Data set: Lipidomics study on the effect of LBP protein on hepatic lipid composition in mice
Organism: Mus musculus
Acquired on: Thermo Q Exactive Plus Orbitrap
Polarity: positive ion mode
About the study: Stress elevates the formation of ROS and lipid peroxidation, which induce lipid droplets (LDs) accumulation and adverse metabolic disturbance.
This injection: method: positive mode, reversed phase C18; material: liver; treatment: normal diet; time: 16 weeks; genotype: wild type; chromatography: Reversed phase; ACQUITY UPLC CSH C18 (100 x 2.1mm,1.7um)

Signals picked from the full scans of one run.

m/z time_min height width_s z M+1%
847.2968 14.38 5.6e4 6 - -
494.5319 14.40 3.2e5 7 - -
574.5350 14.40 2.6e5 7 1 39
482.5322 14.45 9.4e4 7 - -
482.9562 14.49 6.8e5 6 2 64
964.9054 14.49 2.3e5 6 1 67
663.5364 14.52 4.1e5 7 1 40
607.5695 14.52 4.0e5 7 1 38
670.6381 14.52 7.7e4 7 - -
715.5489 14.52 7.2e4 8 - -
716.5541 14.52 5.4e4 7 - -
642.6068 14.54 6.0e5 8 1 44
699.5943 14.54 7.4e4 6 - -
662.7574 14.56 1.6e5 7 - -
673.5776 14.59 1.2e5 6 - -
668.6223 14.59 7.6e4 6 - -
1007.2947 14.61 1.0e6 7 - -
1022.3095 14.61 5.2e5 7 1 93
1021.3107 14.61 3.8e5 7 - -
508.8596 14.61 4.8e4 55 - -
346.8820 14.63 6.0e4 168 - -
269.2274 14.66 5.1e5 7 1 26
538.5584 14.66 8.8e4 6 - -
909.7201 14.68 9.9e4 10 1 66
301.5442 14.68 6.9e4 12 - -
302.1432 14.68 4.8e4 54 - -
904.7641 14.70 6.2e4 8 1 61
970.7608 14.72 5.1e4 15 - -
690.5848 14.79 3.1e5 8 1 56
695.5413 14.79 1.6e5 8 1 64
711.5147 14.79 1.3e5 10 1 60
732.6110 14.79 7.1e4 8 - -
717.5965 14.79 5.7e4 7 - -
731.6126 14.79 5.6e4 7 - -
280.8914 14.79 4.9e4 37 - -
721.5812 14.82 3.2e5 10 1 46
699.5992 14.82 2.9e5 10 1 41
718.6195 14.82 1.0e5 8 1 59
800.7202 14.82 1.0e5 8 - -
688.6037 14.84 3.2e5 5 1 45
751.7686 14.84 2.3e5 5 - -
737.7527 14.84 2.1e5 5 - -
708.7008 14.84 1.1e5 7 - -
550.5948 14.84 9.4e4 11 - -
710.6328 14.84 7.3e4 23 - -
688.2039 14.84 4.8e4 136 - -
736.6481 14.86 1.5e5 7 - -
295.1916 14.86 5.2e4 172 - -
855.7453 14.91 7.1e5 38 - -
871.7184 14.91 2.4e5 33 - -
906.7799 14.91 1.0e5 12 - -
552.5096 14.91 6.0e4 26 - -
762.6644 14.91 5.0e4 6 - -
911.7348 14.93 1.2e5 15 1 64
361.2235 14.93 5.3e4 34 - -
840.6909 14.95 1.0e6 7 1 68
795.6323 14.95 9.2e5 7 1 66
833.5882 14.95 6.1e5 7 1 68
854.6829 14.95 4.2e5 7 1 43
839.6698 14.95 4.0e5 7 - -
853.6858 14.95 3.3e5 7 - -
684.6172 14.95 1.6e5 10 1 58
689.5728 14.95 1.1e5 8 - -
237.1131 14.95 4.8e4 10 - -
301.5413 14.98 5.3e4 11 - -
310.0099 14.98 4.9e4 26 - -
850.7899 15.00 9.3e5 37 1 66
216.9238 15.00 1.8e5 255 - -
877.8074 15.00 1.4e5 47 - -
895.8562 15.00 1.2e5 26 - -
305.1585 15.00 7.7e4 88 - -
600.4714 15.00 7.4e4 118 - -
385.2958 15.00 7.2e4 254 - -
230.1762 15.00 6.6e4 38 - -
932.7949 15.00 6.2e4 11 1 58
273.1697 15.00 5.3e4 74 - -
272.1504 15.00 5.3e4 59 - -
339.2542 15.00 4.9e4 73 - -
283.1764 15.00 4.8e4 74 - -
715.5887 15.00 4.8e4 21 - -
223.0648 15.02 5.3e4 16 - -
688.2037 15.02 5.0e4 5 - -
937.7498 15.02 5.0e4 12 - -
856.7486 15.04 4.2e5 38 - -
866.8003 15.04 9.6e4 14 - -
845.7035 15.07 4.8e5 32 1 58
826.7808 15.07 4.1e5 32 1 21
301.1418 15.07 1.9e5 357 1 23
872.7226 15.07 1.2e5 32 - -
867.7088 15.07 4.9e4 15 - -
686.6462 15.09 1.3e5 12 - -
664.6639 15.09 1.1e5 7 - -
894.8535 15.11 1.6e5 26 - -
201.1646 15.11 5.5e4 7 - -
920.8680 15.11 5.4e4 25 - -
552.4916 15.14 4.7e5 7 - -
373.9646 15.14 5.5e4 255 - -
1515.0116 15.14 5.2e4 5 - -
881.7622 15.16 1.5e5 42 1 70
1096.3282 15.18 7.2e5 7 1 98
